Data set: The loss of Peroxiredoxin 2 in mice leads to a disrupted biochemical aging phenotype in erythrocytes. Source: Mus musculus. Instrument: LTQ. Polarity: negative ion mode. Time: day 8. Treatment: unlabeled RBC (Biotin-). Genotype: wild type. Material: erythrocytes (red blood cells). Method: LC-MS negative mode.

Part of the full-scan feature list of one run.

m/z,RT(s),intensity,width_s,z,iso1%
364.9,32,2.7e4,2,1,14
265.0,33,5.5e5,3,1,4
132.1,33,1.2e5,3,-,-
530.8,33,6.5e4,3,1,8
339.0,33,3.1e4,3,1,10
450.8,34,3.3e4,2,-,-
185.0,34,1.6e5,3,1,5
191.1,34,4.4e4,3,1,9
167.0,34,2.9e4,2,-,-
362.8,36,6.1e4,2,-,-
460.6,36,2.2e4,2,-,-
380.7,36,3.0e4,3,-,-
454.7,36,2.6e4,3,1,13
356.9,36,1.9e4,3,-,-
143.0,36,1.8e5,3,1,4
171.1,36,4.3e4,3,-,-
169.0,36,4.0e4,4,-,-
115.1,36,3.4e4,4,-,-
130.1,36,3.0e4,3,-,-
259.1,36,3.0e4,3,1,15
117.1,36,2.2e4,3,-,-
684.1,36,1.9e4,2,-,-
269.0,36,1.8e4,3,1,10
252.6,36,1.8e4,2,-,-
585.8,36,1.6e4,2,-,-
195.0,37,4.7e5,3,-,-
292.9,37,2.8e5,2,1,1
390.7,37,2.7e5,2,1,2
488.5,37,2.0e5,2,-,-
586.4,37,1.1e5,3,1,3
364.8,37,2.4e4,4,-,-
506.1,37,2.3e4,2,-,-
552.5,37,2.2e4,2,-,-
684.6,37,2.2e4,2,1,7
366.8,37,2.1e4,3,1,12
603.8,37,2.0e4,2,-,-
229.1,37,1.7e4,4,-,-
611.1,38,7.7e4,2,-,-
132.2,38,5.5e4,3,-,-
708.8,38,5.3e4,2,1,28
146.1,38,4.7e4,3,-,-
231.0,38,3.0e4,3,1,16
244.0,38,2.5e4,3,-,-
806.7,38,2.0e4,2,-,-
133.1,38,4.1e5,2,-,-
207.0,38,2.9e4,2,-,-
302.8,39,3.4e4,3,-,-
195.8,39,7.6e4,2,-,-
462.5,39,5.2e4,3,-,-
193.8,39,5.2e4,2,-,-
464.4,39,4.6e4,4,-,-
517.2,39,4.3e4,2,-,-
197.8,39,3.7e4,2,-,-
182.0,39,3.1e4,2,-,-
460.5,39,3.0e4,3,-,-
512.8,39,2.8e4,6,-,-
168.0,39,2.4e4,2,-,-
141.0,39,2.4e4,2,-,-
330.0,39,2.4e4,4,1,35
197.0,39,2.0e4,2,-,-
328.0,39,1.9e4,6,-,-
464.7,40,4.6e4,5,-,-
463.6,40,3.8e4,2,-,-
140.2,40,2.3e4,2,-,-
99.2,40,2.2e5,3,1,5
396.6,40,9.4e4,2,1,16
214.9,40,8.8e4,2,-,-
394.6,40,7.4e4,1,1,22
398.6,40,4.5e4,1,-,-
198.9,40,3.6e4,3,-,-
201.0,40,3.1e4,2,-,-
109.1,40,3.1e4,2,-,-
111.0,40,2.7e4,2,-,-
155.0,40,2.6e4,1,-,-
227.0,40,1.9e4,3,-,-
119.0,41,1.7e5,2,-,-
212.8,41,9.5e4,3,-,-
202.9,41,5.6e4,2,1,23
121.1,41,5.6e4,3,-,-
633.0,41,4.6e4,3,1,57
252.6,41,4.2e4,2,-,-
224.8,41,4.1e4,1,-,-
508.4,41,3.4e4,2,-,-
410.6,41,3.4e4,3,-,-
176.9,41,3.2e4,3,-,-
498.6,41,3.1e4,2,-,-
471.6,41,3.0e4,1,-,-
527.9,41,3.0e4,3,-,-
412.5,41,2.9e4,2,-,-
668.0,41,2.7e4,4,-,-
568.5,41,2.7e4,2,-,-
137.1,41,2.6e4,2,-,-
609.6,41,2.6e4,3,-,-
234.9,41,2.6e4,3,-,-
610.7,41,2.5e4,3,-,-
512.0,41,2.5e4,3,-,-
193.0,41,2.5e4,3,-,-
521.7,41,2.4e4,5,-,-
574.6,41,2.3e4,4,-,-
479.6,41,2.3e4,2,-,-
390.7,41,2.3e4,5,-,-
600.4,41,2.3e4,5,-,-
430.8,41,2.3e4,5,-,-
612.2,41,2.3e4,3,-,-
635.5,41,2.2e4,5,-,-
441.0,41,2.2e4,4,-,-
513.5,41,2.2e4,6,-,-
631.3,41,2.1e4,4,-,-
414.7,41,2.1e4,3,-,-
869.0,41,1.9e4,3,-,-
204.9,41,1.9e4,2,-,-
562.7,41,1.9e4,3,-,-
506.1,41,1.9e4,3,-,-
407.5,41,1.9e4,3,-,-
686.7,41,1.9e4,4,-,-
573.7,41,1.9e4,4,-,-
360.2,41,1.9e4,3,-,-
326.8,41,1.9e4,3,-,-
286.9,41,1.9e4,5,-,-
624.2,41,1.8e4,4,-,-
262.8,41,1.7e4,2,-,-
531.6,41,1.7e4,6,-,-
853.6,41,1.7e4,3,-,-
729.1,41,1.6e4,4,-,-
415.7,41,1.6e4,6,-,-
125.1,41,1.9e5,2,1,7
350.6,41,1.2e5,2,-,-
250.8,41,8.1e4,5,-,-
266.8,41,6.6e4,5,-,-
366.7,41,6.5e4,2,1,25
129.1,41,6.3e4,5,-,-
456.7,41,6.0e4,3,-,-
127.1,41,5.7e4,2,-,-
334.6,41,5.4e4,3,1,22
388.7,41,5.0e4,2,-,-
440.6,41,4.5e4,3,-,-
692.8,41,4.1e4,2,-,-
516.6,41,3.9e4,5,-,-
434.6,41,3.9e4,1,-,-
661.8,41,3.7e4,3,-,-
608.4,41,3.7e4,2,-,-
633.3,41,3.5e4,3,-,-
622.3,41,3.5e4,2,1,61
638.4,41,3.4e4,3,-,-
312.7,41,3.4e4,5,-,-
511.4,41,3.3e4,3,-,-
466.5,41,3.3e4,2,-,-
424.6,41,3.2e4,1,-,-
617.8,41,3.2e4,3,-,-
324.5,41,3.2e4,2,-,-
583.9,41,3.2e4,3,-,-
356.6,41,3.1e4,4,-,-
649.4,41,3.1e4,5,-,-
476.5,41,3.1e4,2,1,43
566.4,41,3.0e4,2,1,58
644.5,41,3.0e4,5,1,56
480.6,41,3.0e4,1,-,-
650.2,41,3.0e4,1,-,-
655.3,41,3.0e4,3,-,-
418.4,41,2.9e4,2,-,-
596.1,41,2.8e4,4,-,-
436.6,41,2.8e4,2,-,-
449.9,41,2.8e4,4,-,-
494.7,41,2.8e4,5,-,-
529.9,41,2.7e4,5,-,-
433.0,41,2.7e4,4,-,-
528.8,41,2.7e4,3,-,-
477.9,41,2.7e4,4,-,-
540.0,41,2.6e4,3,-,-
582.6,41,2.6e4,2,-,-
404.7,41,2.6e4,2,-,-
628.5,41,2.6e4,3,-,-
428.6,41,2.6e4,2,-,-
382.5,41,2.6e4,5,-,-
540.9,41,2.5e4,3,-,-
639.6,41,2.5e4,2,-,-
422.6,41,2.5e4,1,-,-
492.7,41,2.5e4,3,-,-
431.7,41,2.5e4,3,-,-
599.6,41,2.5e4,5,-,-
488.9,41,2.4e4,3,-,-
548.2,41,2.4e4,5,-,-
452.8,41,2.4e4,5,-,-
240.8,41,2.4e4,2,-,-
416.9,41,2.4e4,4,-,-
482.5,41,2.4e4,2,-,-
663.3,41,2.4e4,3,-,-
451.7,41,2.3e4,3,-,-
444.5,41,2.3e4,4,-,-
470.6,41,2.3e4,4,-,-
429.7,41,2.3e4,2,-,-
408.6,41,2.3e4,4,-,-
221.0,41,2.3e4,5,-,-
507.7,41,2.3e4,6,-,-
572.6,41,2.3e4,4,-,-
643.4,41,2.3e4,4,-,-
636.3,41,2.2e4,4,-,-
654.1,41,2.2e4,5,-,-
552.5,41,2.2e4,3,-,-
656.5,41,2.2e4,3,-,-
493.6,41,2.2e4,3,-,-
651.3,41,2.2e4,4,-,-
256.8,41,2.2e4,3,-,-
423.8,41,2.1e4,3,-,-
648.3,41,2.1e4,4,-,-
427.8,41,2.1e4,5,-,-
594.1,41,2.1e4,3,-,-
484.4,41,2.1e4,2,-,-
616.5,41,2.0e4,4,-,-
514.6,41,2.0e4,3,-,-
619.9,41,2.0e4,5,-,-
384.7,41,2.0e4,2,-,-
665.6,41,1.9e4,2,-,-
455.7,41,1.8e4,5,-,-
392.7,41,1.8e4,5,-,-
635.0,41,1.8e4,4,-,-
443.6,41,1.8e4,3,-,-
342.8,41,1.8e4,5,-,-
914.5,41,1.8e4,4,-,-
570.8,41,1.7e4,3,-,-
490.0,41,1.7e4,3,-,-
499.6,41,1.7e4,2,-,-
586.2,41,1.7e4,3,-,-
438.6,41,1.7e4,4,-,-
352.8,41,1.7e4,6,-,-
311.9,41,1.7e4,2,-,-
760.4,41,1.7e4,3,-,-
724.8,41,1.6e4,4,-,-
598.7,41,1.6e4,4,-,-
458.7,41,1.6e4,5,-,-
145.0,41,4.8e5,5,-,-
228.8,41,2.0e5,5,-,-
244.8,41,1.9e5,5,-,-
135.0,41,1.2e5,3,-,-
301.7,41,7.8e4,3,-,-
604.2,41,6.1e4,2,1,39
173.0,41,5.7e4,2,-,-
260.8,41,5.2e4,3,-,-
179.1,41,4.7e4,2,-,-
625.9,41,4.6e4,3,-,-
472.5,41,4.5e4,2,-,-
450.7,41,4.3e4,3,-,-
344.8,41,4.1e4,5,-,-
618.4,41,3.9e4,3,-,-
272.9,41,3.4e4,2,-,-
648.9,41,3.2e4,3,-,-
578.6,41,3.1e4,4,1,52
673.4,41,3.1e4,3,-,-
500.6,41,2.9e4,4,-,-
588.3,41,2.9e4,3,-,-
163.1,41,2.8e4,6,-,-
536.0,41,2.8e4,3,-,-
122.1,41,2.7e4,4,-,-
549.7,41,2.7e4,3,-,-
532.6,41,2.7e4,4,-,-
461.6,41,2.7e4,3,-,-
555.9,41,2.6e4,5,-,-
189.1,41,2.5e4,3,-,-
687.8,41,2.5e4,3,1,58
474.6,41,2.5e4,4,-,-
503.6,41,2.5e4,3,-,-
637.3,41,2.5e4,4,-,-
448.9,41,2.5e4,3,-,-
334.0,41,2.4e4,2,-,-
677.8,41,2.4e4,4,-,-
627.9,41,2.4e4,4,-,-
543.8,41,2.3e4,2,-,-
502.5,41,2.3e4,3,-,-
246.9,41,2.2e4,4,-,-
558.6,41,2.2e4,3,-,-
454.8,41,2.2e4,3,-,-
520.6,41,2.2e4,4,-,-
614.5,41,2.1e4,2,-,-
641.9,41,2.1e4,2,-,-
530.4,41,2.1e4,3,-,-
550.5,41,2.1e4,3,-,-
606.3,41,2.0e4,3,-,-
674.8,41,2.0e4,3,-,-
694.2,41,2.0e4,3,-,-
538.9,41,2.0e4,5,-,-
602.3,41,1.9e4,3,-,-
597.9,41,1.9e4,3,-,-
564.4,41,1.9e4,3,-,-
714.8,41,1.8e4,4,-,-
617.2,41,1.8e4,4,-,-
683.8,41,1.8e4,3,-,-
615.5,41,1.8e4,3,-,-
551.7,41,1.8e4,3,-,-
570.5,41,1.8e4,4,-,-
496.9,41,1.8e4,5,-,-
542.5,41,1.7e4,2,-,-
448.0,41,1.7e4,2,-,-
828.5,41,1.7e4,5,-,-
660.2,41,1.7e4,5,-,-
691.5,41,1.7e4,3,-,-
360.7,41,1.6e4,4,-,-
150.9,42,2.5e5,3,1,6
575.5,42,3.3e4,4,-,-
556.6,42,3.2e4,3,-,-
283.0,42,3.1e4,3,-,-
490.9,42,3.0e4,3,-,-
591.7,42,2.9e4,2,-,-
437.7,42,2.8e4,3,-,-
494.0,42,2.6e4,3,-,-
548.6,42,2.6e4,2,-,-
640.6,42,2.6e4,4,-,-
559.6,42,2.4e4,4,-,-
555.4,42,2.2e4,5,-,-
366.1,42,2.2e4,3,-,-
553.5,42,2.2e4,6,-,-
607.7,42,2.1e4,3,-,-
375.8,42,2.0e4,4,-,-
702.1,42,1.9e4,4,-,-
571.7,42,1.9e4,4,-,-
561.4,42,1.8e4,3,-,-
304.7,42,1.8e4,4,-,-
525.5,42,1.7e4,4,-,-
660.6,42,1.7e4,4,-,-
734.3,42,1.7e4,3,-,-
719.5,42,1.7e4,4,-,-
711.8,42,1.7e4,4,1,70
590.5,42,1.6e4,4,-,-
546.9,42,1.6e4,3,-,-
659.5,42,1.6e4,5,-,-
232.1,42,1.7e5,3,1,12
453.7,42,4.5e4,4,-,-
276.1,42,4.3e4,2,-,-
124.2,42,3.3e4,4,-,-
391.7,42,3.0e4,3,-,-
700.7,42,2.9e4,3,-,-
183.1,42,2.7e4,4,-,-
638.9,42,2.5e4,2,-,-
254.2,42,2.4e4,3,-,-
625.0,42,2.3e4,3,-,-
642.5,42,2.3e4,3,-,-
515.7,42,2.1e4,3,-,-
742.9,42,2.1e4,3,-,-
620.4,42,2.1e4,3,1,64
407.8,42,2.0e4,3,-,-
597.1,42,1.9e4,3,-,-
537.8,42,1.9e4,4,-,-
778.1,42,1.8e4,3,-,-
585.7,42,1.7e4,4,-,-
690.6,42,1.7e4,4,-,-
675.5,42,1.6e4,5,-,-
656.1,42,1.6e4,3,-,-
689.8,42,1.6e4,3,-,-
186.1,43,1.0e6,3,1,8
185.2,43,2.6e5,3,-,-
270.0,43,1.9e5,3,1,13
373.0,43,1.1e5,3,-,-
222.1,43,1.1e5,3,1,17
395.1,43,6.0e4,2,-,-
372.1,43,5.3e4,2,-,-
231.0,43,4.7e4,3,-,-
252.0,43,4.5e4,3,-,-
224.2,43,4.5e4,3,-,-
307.9,43,3.8e4,4,-,-
219.0,43,3.8e4,4,-,-
229.9,43,3.2e4,3,-,-
244.2,43,2.9e4,3,-,-
268.0,43,2.4e4,3,-,-
575.9,43,2.4e4,4,-,-
765.6,43,2.2e4,4,-,-
370.7,43,2.1e4,4,-,-
593.7,43,1.7e4,5,-,-
434.9,43,1.7e4,2,-,-
331.8,43,1.6e4,3,-,-
285.9,43,7.2e4,4,-,-
269.2,43,5.6e4,3,-,-
291.9,43,4.4e4,4,-,-
353.9,43,3.5e4,4,-,-
184.3,43,3.3e4,4,-,-
475.7,43,3.2e4,4,-,-
694.7,43,3.2e4,2,1,59
581.6,43,3.2e4,3,-,-
577.6,43,2.5e4,4,-,-
641.1,43,2.3e4,3,-,-
557.8,43,2.1e4,5,-,-
662.7,43,2.0e4,3,-,-
374.8,43,2.0e4,4,-,-
594.9,43,2.0e4,6,-,-
323.9,43,1.9e4,2,-,-
246.0,43,1.9e4,4,-,-
769.1,43,1.7e4,4,-,-
745.7,43,1.6e4,2,-,-
369.8,44,3.7e4,3,-,-
411.1,44,3.7e4,3,1,45
491.7,44,2.4e4,4,-,-
469.7,44,2.3e4,5,-,-
516.9,44,2.2e4,3,-,-
178.2,44,2.2e4,4,-,-
545.9,44,2.1e4,3,-,-
487.1,44,2.0e4,2,-,-
721.5,44,1.9e4,4,-,-
589.4,44,1.8e4,4,-,-
842.4,44,1.7e4,2,-,-
584.6,44,1.7e4,4,-,-
344.0,44,2.9e4,6,-,-
128.2,44,2.1e4,2,-,-
